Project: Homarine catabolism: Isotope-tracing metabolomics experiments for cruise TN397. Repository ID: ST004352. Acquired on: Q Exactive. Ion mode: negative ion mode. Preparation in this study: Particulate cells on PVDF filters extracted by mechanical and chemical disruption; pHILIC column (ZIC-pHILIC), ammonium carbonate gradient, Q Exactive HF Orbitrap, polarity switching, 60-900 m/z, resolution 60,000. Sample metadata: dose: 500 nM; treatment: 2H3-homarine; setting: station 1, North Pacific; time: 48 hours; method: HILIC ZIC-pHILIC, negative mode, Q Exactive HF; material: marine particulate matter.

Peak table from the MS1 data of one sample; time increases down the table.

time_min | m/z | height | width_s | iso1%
2.26 | 173.0451 | 2.5e5 | 6 | -
2.26 | 159.1019 | 1.1e5 | 4 | -
2.26 | 189.0174 | 8.9e4 | 4 | -
2.26 | 211.9121 | 8.2e4 | 5 | -
2.26 | 78.9177 | 4.6e4 | 10 | -
2.27 | 117.0546 | 3.7e5 | 5 | -
2.27 | 187.0609 | 3.3e5 | 8 | -
2.27 | 208.1100 | 2.8e5 | 6 | -
2.27 | 210.0591 | 2.7e5 | 25 | 19
2.27 | 111.0077 | 2.5e5 | 4 | -
2.27 | 69.0082 | 2.3e5 | 8 | -
2.27 | 141.0006 | 1.8e5 | 8 | -
2.27 | 123.0666 | 1.8e5 | 5 | -
2.27 | 214.0807 | 1.6e5 | 20 | -
2.27 | 68.0242 | 1.2e5 | 26 | -
2.27 | 99.0440 | 1.1e5 | 7 | -
2.27 | 201.0769 | 9.9e4 | 13 | -
2.27 | 188.0932 | 9.4e4 | 8 | -
2.27 | 145.0860 | 5.2e4 | 10 | -
2.27 | 148.1123 | 5.0e4 | 7 | -
2.27 | 227.2017 | 4.9e4 | 9 | -
2.27 | 108.0444 | 4.8e4 | 8 | -
2.27 | 151.0504 | 4.3e4 | 21 | -
2.27 | 111.0440 | 4.3e4 | 19 | -
2.29 | 129.0547 | 3.6e5 | 5 | -
2.29 | 99.0076 | 2.2e5 | 5 | -
2.29 | 127.0027 | 1.6e5 | 4 | -
2.29 | 79.0289 | 1.1e5 | 5 | -
2.29 | 113.0233 | 1.1e5 | 5 | -
2.29 | 93.0195 | 9.2e4 | 17 | -
2.29 | 185.0451 | 8.2e4 | 4 | -
2.29 | 100.0028 | 6.6e4 | 36 | -
2.29 | 129.0183 | 5.5e4 | 5 | -
2.30 | 143.0344 | 1.2e5 | 8 | -
2.30 | 96.0192 | 7.6e4 | 26 | -
2.30 | 224.0942 | 4.2e4 | 9 | -
2.32 | 233.0666 | 1.2e5 | 4 | -
2.32 | 112.0141 | 8.8e4 | 15 | -
2.32 | 61.0368 | 8.3e4 | 7 | -
2.33 | 90.9701 | 7.0e4 | 14 | -
2.33 | 199.1699 | 5.8e4 | 12 | -
2.35 | 61.0430 | 5.7e4 | 9 | -
2.35 | 134.0462 | 4.6e4 | 16 | -
2.36 | 228.0696 | 7.3e4 | 17 | -
2.36 | 112.0393 | 7.0e4 | 9 | -
2.36 | 154.0612 | 6.2e4 | 13 | -
2.38 | 137.0346 | 1.5e5 | 15 | -
2.38 | 128.0088 | 3.9e4 | 12 | -
2.39 | 61.0172 | 3.6e5 | 7 | -
2.39 | 61.0359 | 1.1e5 | 28 | -
2.39 | 82.9598 | 7.6e4 | 78 | -
2.41 | 61.0271 | 1.1e5 | 15 | -
2.41 | 119.0352 | 5.4e4 | 5 | -
2.41 | 283.6298 | 3.7e4 | 6 | -
2.42 | 128.0343 | 7.0e4 | 89 | -
2.42 | 108.0443 | 4.2e4 | 10 | -
2.42 | 158.0157 | 3.9e4 | 8 | -
2.44 | 117.0910 | 7.8e4 | 48 | -
2.44 | 164.0456 | 5.7e4 | 15 | -
2.44 | 155.0352 | 4.6e4 | 6 | -
2.46 | 122.0349 | 4.4e5 | 17 | -
2.46 | 108.0192 | 3.0e5 | 9 | -
2.46 | 84.0192 | 1.9e5 | 5 | -
2.46 | 94.0399 | 1.1e5 | 10 | -
2.46 | 138.0299 | 1.1e5 | 18 | -
2.46 | 112.0505 | 1.1e5 | 16 | -
2.46 | 85.0395 | 9.1e4 | 29 | -
2.46 | 94.0035 | 8.4e4 | 6 | -
2.46 | 126.0298 | 7.9e4 | 13 | -
2.46 | 123.0189 | 7.7e4 | 17 | -
2.46 | 79.0289 | 7.3e4 | 5 | -
2.46 | 115.0290 | 7.1e4 | 11 | -
2.46 | 115.0026 | 5.9e4 | 33 | -
2.46 | 110.0712 | 4.6e4 | 7 | -
2.46 | 93.0275 | 4.3e4 | 7 | -
2.47 | 134.0587 | 4.6e4 | 16 | -
2.49 | 154.9977 | 9.0e4 | 9 | -
2.49 | 117.0189 | 5.9e4 | 20 | -
2.49 | 222.9698 | 4.3e4 | 16 | -
2.50 | 169.0975 | 2.1e5 | 37 | -
2.52 | 122.0236 | 1.0e5 | 11 | -
2.52 | 199.0734 | 7.2e4 | 12 | -
2.52 | 187.0731 | 5.5e4 | 13 | -
2.53 | 96.0555 | 3.3e5 | 6 | -
2.53 | 198.0781 | 1.7e5 | 6 | -
2.53 | 161.0460 | 1.5e5 | 5 | -
2.53 | 133.0590 | 9.1e4 | 8 | -
2.53 | 142.0401 | 7.5e4 | 10 | -
2.53 | 210.0782 | 7.2e4 | 16 | -
2.53 | 176.0822 | 5.9e4 | 9 | -
2.53 | 223.0735 | 3.6e4 | 7 | -
2.55 | 99.0552 | 3.9e4 | 6 | -
2.56 | 176.0571 | 6.5e4 | 16 | -
2.58 | 238.1275 | 5.3e4 | 18 | -
2.58 | 151.0391 | 4.9e4 | 7 | -
2.59 | 283.6372 | 4.3e4 | 9 | -
2.61 | 227.2015 | 6.0e4 | 16 | -
2.62 | 228.0696 | 5.1e4 | 20 | -
2.62 | 107.0490 | 4.8e4 | 25 | -
2.64 | 157.0113 | 5.6e4 | 50 | -
2.64 | 93.0002 | 4.6e4 | 16 | -
2.65 | 116.9334 | 1.1e5 | 13 | -
2.65 | 337.9062 | 9.0e4 | 13 | -
2.65 | 101.0344 | 6.9e4 | 37 | -
2.65 | 146.9650 | 6.5e4 | 22 | -
2.67 | 61.0271 | 1.0e5 | 14 | -
2.67 | 339.9045 | 6.4e4 | 11 | -
2.67 | 169.0512 | 5.6e4 | 17 | -
2.67 | 164.0458 | 5.4e4 | 12 | -
2.68 | 61.0013 | 3.4e5 | 10 | -
2.68 | 114.9352 | 2.6e5 | 9 | -
2.68 | 184.0622 | 1.1e5 | 7 | -
2.68 | 61.0365 | 9.5e4 | 20 | -
2.68 | 228.0886 | 5.9e4 | 8 | -
2.68 | 84.0443 | 5.7e4 | 5 | -
2.68 | 80.0242 | 5.6e4 | 8 | -
2.68 | 143.0348 | 5.5e4 | 7 | -
2.68 | 151.0504 | 5.2e4 | 14 | -
2.68 | 146.0543 | 4.9e4 | 16 | -
2.71 | 164.0345 | 3.5e4 | 14 | -
2.73 | 136.9473 | 4.8e4 | 12 | -
2.74 | 74.9926 | 6.5e4 | 9 | -
2.74 | 113.0233 | 3.9e4 | 13 | -
2.76 | 102.0549 | 2.0e5 | 129 | -
2.76 | 239.1398 | 6.9e4 | 92 | -
2.76 | 121.0590 | 6.7e4 | 38 | -
2.76 | 283.6373 | 3.5e4 | 7 | -
2.78 | 214.0816 | 1.1e5 | 7 | -
2.78 | 61.0270 | 9.8e4 | 8 | -
2.79 | 76.9868 | 3.5e5 | 4 | -
2.79 | 122.0348 | 3.5e5 | 12 | -
2.79 | 65.9973 | 3.2e5 | 5 | -
2.79 | 76.0028 | 1.7e5 | 10 | -
2.79 | 79.0289 | 1.3e5 | 6 | -
2.79 | 140.0456 | 8.2e4 | 21 | -
2.79 | 158.0715 | 5.4e4 | 28 | -
2.79 | 117.0198 | 5.4e4 | 12 | -
2.79 | 243.0996 | 4.6e4 | 14 | -
2.79 | 159.0302 | 4.5e4 | 6 | -
2.79 | 119.0480 | 4.5e4 | 6 | -
2.79 | 193.0727 | 4.0e4 | 11 | -
2.79 | 206.0463 | 3.6e4 | 7 | -
2.81 | 473.2824 | 3.9e4 | 7 | -
2.82 | 123.0189 | 8.8e4 | 9 | -
2.82 | 213.0889 | 6.9e4 | 8 | -
2.82 | 204.0884 | 5.8e4 | 32 | -
2.82 | 134.0461 | 5.1e4 | 13 | -
2.82 | 149.0823 | 4.7e4 | 7 | -
2.84 | 143.0705 | 4.7e4 | 9 | -
2.84 | 107.0490 | 3.5e4 | 6 | -
2.85 | 115.0389 | 2.6e5 | 14 | -
2.85 | 122.0712 | 7.2e4 | 27 | -
2.85 | 119.0352 | 7.1e4 | 7 | -
2.85 | 116.0342 | 3.5e4 | 6 | -
2.87 | 172.9572 | 6.0e4 | 19 | -
2.87 | 311.1689 | 5.4e4 | 43 | -
2.87 | 96.9836 | 5.0e4 | 5 | -
2.87 | 222.9696 | 4.9e4 | 14 | -
2.87 | 99.0552 | 4.4e4 | 7 | -
2.88 | 72.9918 | 6.9e4 | 8 | -
2.88 | 133.9907 | 5.8e4 | 19 | -
2.93 | 78.9176 | 5.1e4 | 15 | -
2.93 | 115.0031 | 5.0e4 | 27 | -
2.94 | 61.0270 | 9.5e4 | 11 | -
2.96 | 211.9118 | 6.5e4 | 18 | -
2.96 | 155.0353 | 4.7e4 | 15 | -
2.96 | 149.0539 | 4.0e4 | 13 | -
2.96 | 129.0296 | 3.8e4 | 6 | -
2.96 | 226.9679 | 3.6e4 | 22 | -
2.97 | 248.7660 | 9.0e4 | 19 | -
2.97 | 212.2355 | 5.1e4 | 4 | -
2.97 | 108.0443 | 3.6e4 | 11 | -
2.99 | 115.0290 | 6.4e4 | 27 | -
2.99 | 249.1777 | 6.0e4 | 13 | -
2.99 | 147.0303 | 4.8e4 | 31 | -
2.99 | 110.0712 | 4.4e4 | 11 | -
2.99 | 237.0891 | 4.2e4 | 15 | -
3.00 | 150.0300 | 5.7e4 | 13 | -
3.00 | 136.9475 | 3.8e4 | 11 | -
3.02 | 79.9561 | 4.3e4 | 6 | -
3.02 | 164.0345 | 4.1e4 | 6 | -
3.03 | 146.0542 | 3.9e4 | 5 | -
3.05 | 88.0392 | 6.6e4 | 79 | -
3.05 | 80.0242 | 4.9e4 | 14 | -
3.06 | 122.0348 | 2.9e5 | 9 | -
3.06 | 109.0508 | 8.4e4 | 66 | -
3.06 | 139.0503 | 7.1e4 | 108 | -
3.06 | 169.0512 | 5.0e4 | 5 | -
3.06 | 143.0348 | 4.9e4 | 15 | -
3.08 | 114.0549 | 4.5e4 | 6 | -
3.10 | 78.9177 | 3.8e4 | 12 | -
3.11 | 221.1544 | 5.6e4 | 78 | -
3.11 | 239.1128 | 5.4e4 | 123 | -
3.11 | 99.0552 | 5.2e4 | 24 | -
3.13 | 173.0451 | 1.4e5 | 15 | -
3.13 | 112.9844 | 3.9e4 | 10 | -
3.14 | 125.0346 | 2.7e5 | 17 | -
3.14 | 214.0803 | 9.8e4 | 15 | -
3.14 | 112.0141 | 4.5e4 | 16 | -
3.16 | 61.0016 | 3.6e5 | 5 | -
